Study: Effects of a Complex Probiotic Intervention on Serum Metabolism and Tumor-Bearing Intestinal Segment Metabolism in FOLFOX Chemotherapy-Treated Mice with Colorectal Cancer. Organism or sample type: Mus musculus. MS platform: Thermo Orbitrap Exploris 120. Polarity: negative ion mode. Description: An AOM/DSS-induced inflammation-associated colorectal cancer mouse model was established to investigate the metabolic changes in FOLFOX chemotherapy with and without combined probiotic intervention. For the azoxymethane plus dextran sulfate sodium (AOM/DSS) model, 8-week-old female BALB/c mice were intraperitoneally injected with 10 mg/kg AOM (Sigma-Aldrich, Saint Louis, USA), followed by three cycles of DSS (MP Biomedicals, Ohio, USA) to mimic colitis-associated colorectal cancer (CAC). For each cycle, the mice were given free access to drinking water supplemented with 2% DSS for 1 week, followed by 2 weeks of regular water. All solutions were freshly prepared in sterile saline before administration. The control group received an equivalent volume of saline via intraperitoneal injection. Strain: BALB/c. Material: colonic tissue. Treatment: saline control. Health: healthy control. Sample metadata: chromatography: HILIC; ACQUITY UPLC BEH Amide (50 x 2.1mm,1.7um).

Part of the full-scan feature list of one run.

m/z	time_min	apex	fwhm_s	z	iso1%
286.176	2.07	4.0e5	3	-	-
248.081	2.07	3.8e5	5	-	-
233.077	2.07	3.6e5	5	-	-
444.101	2.07	2.2e5	4	-	-
269.053	2.08	5.2e5	4	1	14
407.279	2.08	4.7e5	7	1	29
197.066	2.08	1.9e5	3	-	-
289.036	2.08	1.8e5	15	-	-
279.134	2.10	3.3e5	4	-	-
305.055	2.10	2.9e5	3	-	-
335.059	2.10	1.9e5	7	-	-
540.329	2.10	1.9e5	3	-	-
244.025	2.10	1.8e5	6	-	-
157.011	2.10	1.6e5	7	-	-
265.118	2.11	5.2e5	3	-	-
291.044	2.11	3.0e5	4	-	-
247.042	2.11	2.0e5	3	-	-
512.298	2.11	1.6e5	4	-	-
444.080	2.12	3.7e5	3	-	-
216.989	2.12	2.8e5	6	-	-
236.004	2.13	1.6e6	34	-	-
253.030	2.13	1.0e6	35	1	9
209.948	2.13	6.6e5	16	1	12
162.939	2.13	5.7e5	25	-	-
191.082	2.13	2.6e5	4	-	-
189.033	2.14	4.2e5	3	-	-
119.946	2.14	3.0e5	22	-	-
172.993	2.14	1.7e5	7	-	-
201.124	2.15	7.1e5	3	-	-
188.971	2.15	2.1e5	7	-	-
231.134	2.16	6.5e5	3	-	-
129.030	2.16	5.7e5	3	-	-
86.024	2.16	3.1e5	5	-	-
363.151	2.16	2.2e5	3	-	-
225.926	2.16	1.8e5	20	-	-
510.319	2.16	1.7e5	3	-	-
300.155	2.16	1.7e5	3	-	-
251.103	2.17	1.1e6	4	1	11
187.009	2.17	4.4e5	9	-	-
202.987	2.17	4.2e5	9	-	-
288.082	2.17	2.9e5	3	-	-
306.070	2.17	2.7e5	4	-	-
340.068	2.17	2.2e5	3	-	-
322.043	2.17	1.7e5	4	-	-
344.013	2.17	1.6e5	4	-	-
336.079	2.17	1.6e5	3	-	-
306.057	2.19	8.4e5	4	1	11
127.001	2.19	7.3e5	16	-	-
328.039	2.19	4.3e5	4	-	-
582.376	2.19	3.2e5	3	-	-
484.303	2.19	3.1e5	3	-	-
305.073	2.19	2.6e5	5	-	-
142.975	2.19	2.1e5	18	-	-
153.030	2.19	1.6e5	5	-	-
568.360	2.19	1.6e5	4	-	-
160.040	2.20	1.7e6	3	-	-
204.029	2.20	9.6e5	3	1	12
259.012	2.20	5.4e5	3	-	-
393.161	2.20	4.7e5	4	-	-
330.166	2.20	3.2e5	5	-	-
302.098	2.20	2.7e5	4	-	-
142.050	2.20	2.1e5	5	-	-
255.046	2.20	2.0e5	32	-	-
488.090	2.21	5.1e5	8	1	22
294.994	2.22	7.9e5	26	-	-
556.360	2.22	6.5e5	3	-	-
273.065	2.22	4.8e5	9	1	11
336.061	2.22	4.8e5	8	1	11
482.324	2.23	3.9e5	3	-	-
157.025	2.23	2.5e5	12	-	-
551.085	2.23	1.6e5	7	-	-
230.996	2.24	1.2e6	3	1	10
480.308	2.24	6.5e5	3	1	27
628.310	2.24	3.3e5	3	1	36
115.003	2.24	3.0e5	36	-	-
101.981	2.24	1.5e5	22	-	-
468.308	2.25	2.2e5	2	-	-
602.294	2.26	5.7e5	3	1	26
394.161	2.26	4.6e5	5	1	22
262.968	2.26	1.6e5	23	-	-
454.292	2.28	5.7e5	3	-	-
190.071	2.28	4.1e5	4	-	-
134.047	2.29	5.5e5	30	-	-
143.991	2.29	4.2e5	18	-	-
163.018	2.29	3.7e5	3	-	-
222.951	2.29	2.7e5	18	-	-
206.974	2.29	2.4e5	22	-	-
240.035	2.29	1.7e5	36	-	-
570.281	2.30	8.3e5	3	1	32
572.298	2.30	4.9e5	3	1	34
249.091	2.30	4.2e5	5	-	-
278.087	2.30	4.2e5	7	1	12
314.064	2.30	4.2e5	6	1	11
508.303	2.31	3.2e5	3	-	-
349.099	2.31	3.0e5	24	-	-
590.248	2.31	2.5e5	3	-	-
653.244	2.31	2.5e5	3	-	-
669.217	2.31	1.7e5	3	-	-
606.222	2.31	1.7e5	3	-	-
88.040	2.32	2.2e6	5	1	3
256.058	2.32	1.8e6	6	1	10
220.082	2.32	6.6e5	7	1	9
544.266	2.32	6.3e5	3	1	30
231.134	2.32	5.6e5	4	-	-
251.103	2.32	4.8e5	3	-	-
506.287	2.32	4.2e5	3	-	-
351.139	2.32	3.1e5	3	-	-
215.027	2.32	2.5e5	4	-	-
227.139	2.32	2.3e5	8	-	-
236.991	2.32	2.2e5	14	-	-
212.053	2.32	2.1e5	4	-	-
288.039	2.32	1.7e5	3	-	-
643.287	2.33	1.2e6	3	1	33
431.106	2.33	2.6e5	5	-	-
280.103	2.33	2.6e5	5	-	-
619.287	2.34	1.5e6	3	1	32
522.282	2.34	1.4e6	3	1	29
480.272	2.34	1.0e6	3	1	24
242.051	2.34	4.0e5	10	-	-
581.308	2.34	3.1e5	3	-	-
222.097	2.36	1.3e6	4	1	9
206.045	2.36	6.6e5	5	-	-
236.078	2.36	5.2e5	4	-	-
258.074	2.36	4.5e5	4	-	-
621.302	2.36	2.8e5	3	-	-
299.073	2.36	2.0e5	7	-	-
520.267	2.36	1.7e5	3	-	-
310.968	2.37	3.3e5	25	-	-
292.019	2.37	2.4e5	14	-	-
555.292	2.38	2.1e5	3	-	-
166.036	2.39	1.8e6	5	1	6
229.032	2.39	2.9e5	5	-	-
251.014	2.39	2.3e5	5	-	-
253.092	2.39	2.3e5	4	-	-
188.082	2.39	2.1e5	5	-	-
183.015	2.40	1.1e6	7	-	-
546.280	2.40	6.9e5	3	1	31
609.276	2.40	4.7e5	3	-	-
562.253	2.40	4.6e5	3	-	-
625.249	2.40	4.0e5	3	-	-
647.231	2.40	2.1e5	3	-	-
631.257	2.40	1.7e5	3	-	-
606.288	2.40	1.6e5	3	-	-
283.028	2.41	3.7e5	11	1	18
510.318	2.42	9.5e5	3	-	-
219.977	2.42	5.6e5	14	-	-
203.999	2.42	4.0e5	14	-	-
299.005	2.42	2.7e5	11	-	-
99.006	2.42	2.2e5	17	-	-
381.006	2.42	1.6e5	7	-	-
359.013	2.42	1.5e5	10	-	-
508.303	2.43	7.7e5	3	1	26
496.266	2.43	4.3e5	3	-	-
254.220	2.43	3.5e5	101	-	-
207.138	2.43	2.6e5	5	-	-
173.092	2.43	1.9e5	3	-	-
272.061	2.45	6.1e5	9	-	-
201.087	2.45	5.1e5	4	-	-
404.061	2.45	2.6e5	3	-	-
168.066	2.45	1.6e5	3	-	-
105.037	2.46	2.1e6	26	-	-
246.074	2.46	1.5e6	4	1	12
306.082	2.46	1.1e6	4	1	23
262.048	2.46	9.1e5	3	-	-
201.124	2.46	7.2e5	3	-	-
482.287	2.46	7.2e5	3	-	-
322.060	2.46	6.9e5	3	-	-
597.303	2.46	6.7e5	3	1	26
249.048	2.46	5.0e5	3	-	-
309.057	2.46	2.6e5	3	-	-
204.063	2.46	2.2e5	3	-	-
240.046	2.46	2.1e5	20	-	-
388.085	2.46	2.0e5	3	-	-
343.197	2.46	2.0e5	3	-	-
205.123	2.46	2.0e5	4	-	-
147.045	2.47	1.2e6	4	-	-
146.045	2.47	5.3e5	5	-	-
383.035	2.47	4.3e5	3	-	-
469.143	2.47	4.0e5	3	-	-
447.162	2.47	3.5e5	3	-	-
351.131	2.47	3.4e5	3	-	-
367.106	2.47	3.1e5	3	-	-
286.002	2.47	2.8e5	9	-	-
446.090	2.47	2.0e5	3	-	-
364.086	2.48	1.2e6	3	1	11
565.174	2.48	1.1e6	3	1	24
601.150	2.48	1.1e6	3	1	20
380.060	2.48	7.6e5	3	-	-
367.060	2.48	6.8e5	3	-	-
473.116	2.48	5.9e5	12	1	26
493.107	2.48	3.3e5	3	-	-
665.326	2.48	3.0e5	3	-	-
74.024	2.48	2.9e5	34	-	-
318.060	2.48	2.2e5	3	-	-
571.287	2.49	1.9e6	3	1	28
719.177	2.49	1.0e6	3	-	-
571.322	2.49	1.0e6	3	-	-
458.067	2.49	5.2e5	4	-	-
474.042	2.49	3.7e5	3	-	-
419.255	2.49	3.5e5	7	-	-
306.251	2.49	3.4e5	101	-	-
368.050	2.50	1.5e6	4	1	12
581.308	2.50	1.2e6	3	-	-
259.012	2.50	1.2e6	5	-	-
321.050	2.50	1.1e6	5	-	-
267.025	2.50	9.1e5	4	1	15
199.037	2.50	6.2e5	4	-	-
402.043	2.50	3.6e5	7	-	-
612.070	2.50	3.5e5	4	-	-
491.090	2.50	3.4e5	6	-	-
172.061	2.50	2.5e5	7	-	-
286.049	2.50	2.4e5	4	-	-
85.029	2.50	2.2e5	10	-	-
145.014	2.50	2.1e5	15	-	-
317.147	2.50	2.1e5	3	-	-
125.900	2.50	1.8e5	38	-	-
339.060	2.50	1.6e5	3	-	-
340.055	2.50	1.6e5	3	-	-
96.969	2.50	1.5e5	6	-	-
203.045	2.51	2.2e6	6	1	13
273.065	2.51	2.1e6	5	1	10
196.001	2.51	2.0e6	7	-	-
253.216	2.51	1.9e6	101	-	-
305.055	2.51	1.8e6	5	1	15
328.979	2.51	1.7e6	3	-	-
206.045	2.51	1.5e6	3	1	12
224.067	2.51	1.4e6	5	1	9
258.054	2.51	1.3e6	6	1	8
393.239	2.51	1.3e6	6	1	21
459.057	2.51	1.2e6	3	-	-
344.953	2.51	1.2e6	3	-	-
345.021	2.51	1.2e6	3	-	-
318.112	2.51	9.7e5	2	-	-
416.095	2.51	9.4e5	3	1	17
306.998	2.51	9.4e5	3	-	-
292.129	2.51	9.0e5	3	-	-
308.054	2.51	8.2e5	4	-	-
275.033	2.51	7.6e5	8	-	-
381.107	2.51	7.2e5	2	-	-
252.920	2.51	6.8e5	3	-	-
427.068	2.51	6.7e5	3	-	-
221.092	2.51	6.5e5	3	-	-
227.066	2.51	6.2e5	6	-	-
226.082	2.51	6.2e5	6	-	-
266.041	2.51	6.1e5	5	-	-
285.084	2.51	6.1e5	4	-	-
228.063	2.51	5.7e5	5	-	-
371.050	2.51	5.5e5	4	-	-
374.084	2.51	5.5e5	3	-	-
261.054	2.51	5.4e5	6	-	-
379.066	2.51	5.0e5	3	-	-
272.033	2.51	4.9e5	5	-	-
283.163	2.51	4.8e5	3	-	-
276.065	2.51	4.2e5	5	-	-
289.078	2.51	4.1e5	5	-	-
195.044	2.51	4.0e5	4	-	-
269.040	2.51	3.7e5	3	-	-
343.171	2.51	3.4e5	3	-	-
639.311	2.51	3.3e5	3	-	-
306.071	2.51	3.3e5	3	-	-
462.059	2.51	3.3e5	5	-	-
429.061	2.51	3.3e5	4	-	-
299.137	2.51	3.2e5	3	-	-
135.970	2.51	3.2e5	34	-	-
401.202	2.51	3.1e5	3	-	-
280.114	2.51	3.1e5	4	-	-
309.941	2.51	3.1e5	5	-	-
215.108	2.51	3.0e5	5	-	-
412.057	2.51	2.8e5	3	-	-
131.084	2.51	2.8e5	3	-	-
250.972	2.51	2.8e5	5	-	-
338.011	2.51	2.8e5	3	-	-
167.020	2.51	2.6e5	5	-	-
429.931	2.51	2.6e5	3	-	-
241.022	2.51	2.5e5	3	-	-
301.059	2.51	2.5e5	3	-	-
386.001	2.51	2.5e5	5	-	-
415.053	2.51	2.4e5	3	-	-
180.077	2.51	2.4e5	5	-	-
174.977	2.51	2.4e5	5	-	-
213.051	2.51	2.3e5	5	-	-
194.045	2.51	2.3e5	5	-	-
208.001	2.51	2.3e5	14	-	-
286.182	2.51	2.3e5	2	-	-
288.059	2.51	2.2e5	3	-	-
212.067	2.51	2.2e5	5	-	-
359.149	2.51	2.2e5	2	-	-
158.048	2.51	2.1e5	5	-	-
464.198	2.51	2.0e5	4	-	-
161.008	2.51	2.0e5	4	-	-
375.068	2.51	1.9e5	3	-	-
456.235	2.51	1.9e5	4	-	-
460.095	2.51	1.8e5	3	-	-
135.980	2.51	1.8e5	13	-	-
482.090	2.51	1.7e5	4	-	-
294.039	2.51	1.7e5	3	-	-
78.959	2.51	1.7e5	5	-	-
516.078	2.51	1.7e5	3	-	-
432.089	2.51	1.7e5	3	-	-
485.090	2.51	1.7e5	3	-	-
349.044	2.51	1.6e5	5	-	-
150.979	2.51	1.5e5	4	-	-
256.235	2.52	1.9e6	53	-	-
237.972	2.52	1.6e6	5	-	-
272.098	2.52	9.8e5	6	1	18
293.175	2.52	9.5e5	9	1	21
234.998	2.52	6.8e5	5	-	-
205.064	2.52	6.3e5	4	-	-
234.986	2.52	3.2e5	5	-	-
428.249	2.52	2.5e5	3	-	-
431.106	2.52	2.3e5	7	-	-
219.080	2.52	2.1e5	4	-	-
150.022	2.52	2.0e5	3	-	-
401.975	2.52	1.9e5	3	-	-
413.956	2.52	1.9e5	3	-	-
158.082	2.52	1.7e5	3	-	-
248.972	2.52	1.6e5	62	-	-
426.956	2.52	1.6e5	3	-	-
322.076	2.53	1.5e6	3	-	-
305.247	2.53	1.3e6	101	-	-
321.079	2.53	4.4e5	3	-	-
318.027	2.53	3.8e5	3	-	-
429.126	2.53	3.2e5	3	-	-
275.117	2.53	2.7e5	5	-	-
244.099	2.53	2.4e5	3	-	-
397.100	2.53	2.3e5	3	-	-
242.077	2.53	2.2e5	5	-	-
250.963	2.53	1.8e5	4	-	-
437.212	2.55	1.5e6	3	-	-
256.058	2.55	6.2e5	3	-	-
303.080	2.55	4.6e5	3	-	-
300.105	2.55	3.9e5	3	-	-
410.129	2.55	3.0e5	3	-	-
370.076	2.55	1.6e5	5	-	-
392.118	2.56	4.5e5	3	-	-
162.022	2.56	3.5e5	3	-	-
242.051	2.56	3.3e5	5	-	-
385.160	2.57	1.1e6	3	-	-
278.113	2.57	1.1e6	3	1	13
103.003	2.57	9.6e5	7	-	-
144.030	2.57	7.4e5	16	-	-
126.019	2.57	4.6e5	10	-	-
102.056	2.57	3.5e5	3	-	-
427.170	2.57	2.8e5	3	-	-
247.165	2.57	2.7e5	4	-	-
280.103	2.57	1.6e5	5	-	-
119.034	2.58	1.6e6	13	1	4
344.134	2.58	1.0e6	5	-	-
75.008	2.58	8.7e5	15	-	-
366.201	2.58	1.9e5	3	-	-
155.020	2.59	1.4e6	5	1	5
327.191	2.59	8.6e5	3	-	-
296.226	2.59	5.4e5	3	-	-
353.192	2.59	4.8e5	3	-	-
330.166	2.59	3.5e5	5	-	-
113.024	2.59	3.5e5	6	-	-
313.168	2.59	3.0e5	3	-	-
352.123	2.59	3.0e5	3	-	-
112.988	2.59	2.5e5	46	-	-
354.195	2.59	2.3e5	3	-	-
159.029	2.59	2.0e5	5	-	-
299.200	2.59	1.9e5	3	-	-
221.066	2.59	1.9e5	21	-	-
281.087	2.59	1.6e5	3	-	-
189.066	2.60	2.0e6	4	1	11
323.217	2.60	1.8e6	3	-	-
208.118	2.60	1.4e6	4	1	9
351.176	2.60	1.1e6	4	1	14
244.082	2.60	9.9e5	5	1	12
262.092	2.60	8.5e5	5	1	9
398.264	2.60	8.2e5	3	1	21
188.082	2.60	7.7e5	4	-	-
308.134	2.60	7.2e5	3	-	-
421.271	2.60	6.9e5	7	1	24
269.087	2.60	6.5e5	3	-	-
393.186	2.60	6.0e5	3	1	17
304.103	2.60	5.8e5	3	1	18
367.299	2.60	5.7e5	3	-	-
190.035	2.60	5.7e5	5	-	-
548.374	2.60	5.0e5	3	-	-
321.129	2.60	4.8e5	3	-	-
177.040	2.60	4.0e5	5	-	-
252.144	2.60	3.5e5	3	-	-
251.124	2.60	3.5e5	3	-	-
278.087	2.60	3.5e5	7	-	-
233.113	2.60	3.2e5	3	-	-
102.019	2.60	3.2e5	12	-	-
268.121	2.60	3.0e5	3	-	-
255.119	2.60	2.9e5	3	-	-
279.192	2.60	2.6e5	3	-	-
304.150	2.60	2.6e5	3	-	-
423.287	2.60	2.3e5	5	-	-
278.123	2.60	2.2e5	3	-	-
174.067	2.60	2.0e5	3	-	-
198.089	2.60	1.9e5	5	-	-
242.100	2.60	1.8e5	2	-	-
166.062	2.60	1.7e5	7	-	-
277.073	2.60	1.7e5	3	-	-
111.008	2.60	1.7e5	42	-	-
385.254	2.60	1.6e5	3	-	-
